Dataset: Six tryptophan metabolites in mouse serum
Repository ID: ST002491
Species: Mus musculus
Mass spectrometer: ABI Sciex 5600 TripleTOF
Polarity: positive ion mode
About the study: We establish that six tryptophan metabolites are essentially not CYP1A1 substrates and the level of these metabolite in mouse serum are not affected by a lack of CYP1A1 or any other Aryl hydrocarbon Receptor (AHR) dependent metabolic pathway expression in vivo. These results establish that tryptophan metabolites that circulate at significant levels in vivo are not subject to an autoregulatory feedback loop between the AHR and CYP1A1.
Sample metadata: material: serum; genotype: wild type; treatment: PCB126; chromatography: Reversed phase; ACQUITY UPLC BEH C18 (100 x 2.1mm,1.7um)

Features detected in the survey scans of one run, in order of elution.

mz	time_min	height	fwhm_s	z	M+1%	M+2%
875.6303	10.46	3.5e3	7	-	-	-
976.0241	10.46	3.4e3	12	3	175	-
972.2566	10.46	3.2e3	10	3	201	-
875.7284	10.46	3.1e3	12	-	-	-
974.8051	10.46	3.0e3	24	3	102	-
975.0291	10.46	3.0e3	12	3	94	-
974.9187	10.46	2.9e3	10	3	104	-
875.5287	10.46	2.7e3	10	2	63	-
875.8294	10.46	2.7e3	12	-	-	-
967.2701	10.46	2.6e3	7	-	-	-
874.0314	10.46	2.5e3	10	-	-	-
873.1304	10.46	2.3e3	12	1	70	42
970.1432	10.49	2.0e4	7	3	200	-
970.0316	10.49	9.5e3	10	-	-	-
956.1385	10.49	3.8e3	10	-	-	-
956.0252	10.49	2.8e3	7	-	-	-
948.3536	10.53	1.5e4	7	-	-	-
948.1319	10.53	1.1e4	7	3	123	-
948.5769	10.53	1.1e4	7	-	-	-
968.5851	10.61	2.7e4	12	-	-	-
968.4743	10.61	2.6e4	12	-	-	-
968.8073	10.61	1.8e4	12	-	-	-
968.9194	10.61	1.7e4	10	-	-	-
968.3632	10.61	1.1e4	12	3	229	-
871.8291	10.61	9.3e3	14	-	-	-
871.7285	10.61	8.4e3	12	-	-	-
871.9272	10.61	8.3e3	12	-	-	-
969.1407	10.61	6.8e3	10	-	-	-
968.2502	10.61	6.1e3	10	1	62	-
971.2509	10.61	5.5e3	10	-	-	-
968.1402	10.61	4.7e3	12	-	-	-
971.3627	10.61	4.2e3	10	-	-	-
871.5287	10.61	4.0e3	12	-	-	-
974.4689	10.61	3.7e3	10	-	-	-
974.3541	10.61	3.4e3	10	3	124	-
872.2300	10.61	2.9e3	7	-	-	-
971.4727	10.61	2.7e3	12	-	-	-
974.2460	10.61	2.6e3	19	3	161	-
968.0303	10.61	2.4e3	14	-	-	-
297.1673	10.89	2.5e3	14	-	-	-
982.0289	10.93	9.2e3	10	3	100	-
981.9182	10.93	8.1e3	10	3	144	-
397.1822	10.93	5.5e3	12	-	-	-
981.8064	10.93	5.4e3	10	3	196	-
981.6948	10.93	2.6e3	10	1	92	-
277.1886	10.97	4.6e3	7	-	-	-
373.2738	11.05	3.0e3	7	-	-	-
467.1525	11.13	5.1e3	7	-	-	-
251.1276	11.13	2.3e3	7	-	-	-
397.1834	11.21	5.3e3	12	1	23	-
391.2843	11.48	2.5e3	12	-	-	-
397.1830	11.56	5.0e3	7	-	-	-
158.9611	11.56	2.8e3	107	-	-	-
250.1779	11.64	1.5e4	14	1	20	3
228.1957	11.64	1.1e4	14	1	15	-
255.1591	11.84	2.4e3	10	-	-	-
237.1486	11.84	2.3e3	10	-	-	-
411.1990	12.00	4.8e4	14	-	-	-
389.2177	12.00	3.5e4	10	1	22	-
371.2058	12.00	5.4e3	10	1	23	-
274.2740	12.04	9.1e4	10	1	20	-
230.2475	12.08	3.2e3	7	-	-	-
512.3366	12.12	6.0e3	10	1	26	-
309.1315	12.20	2.7e4	7	1	16	-
304.1758	12.20	3.7e3	7	-	-	-
331.2097	12.24	5.5e3	19	1	32	-
353.1930	12.24	3.7e3	10	-	-	-
397.1835	12.28	9.7e3	10	1	20	-
353.1577	12.28	5.4e3	10	1	30	-
348.2011	12.28	2.7e3	10	-	-	-
425.2144	12.32	5.4e4	10	1	26	-
403.2327	12.32	5.3e4	10	1	24	-
420.2591	12.32	1.3e4	10	-	-	-
385.2223	12.32	1.2e4	10	1	28	-
456.1449	12.32	7.0e3	10	-	-	-
441.2095	12.32	5.5e3	10	1	25	8
436.2542	12.32	3.8e3	14	-	-	-
392.2290	12.32	3.1e3	10	1	27	-
213.1096	12.32	2.5e3	154	-	-	-
291.1573	12.32	2.5e3	10	-	-	-
480.2810	12.36	2.8e3	10	-	-	-
485.2353	12.36	2.6e3	14	-	-	-
552.3292	12.36	2.5e3	12	-	-	-
409.1628	12.44	4.4e3	7	-	-	-
237.1485	12.44	2.6e3	10	-	-	-
373.2199	12.47	2.6e3	143	1	26	-
315.1783	12.51	2.4e3	157	-	-	-
417.2483	12.59	1.9e4	7	1	29	-
439.2303	12.59	1.9e4	7	-	-	-
471.3468	12.63	5.7e3	14	1	35	-
367.2095	12.67	5.4e3	12	1	18	-
345.2265	12.67	4.4e3	7	-	-	-
311.1852	12.67	2.6e3	12	-	-	-
370.2956	12.71	1.5e4	10	1	26	-
377.2625	12.71	6.1e3	7	-	-	-
437.1935	12.75	2.2e4	7	1	30	-
415.2120	12.75	1.2e4	7	-	-	-
460.2691	12.75	4.2e3	7	1	38	-
241.1800	12.75	3.7e3	10	-	-	-
339.2145	12.79	6.5e3	10	1	20	-
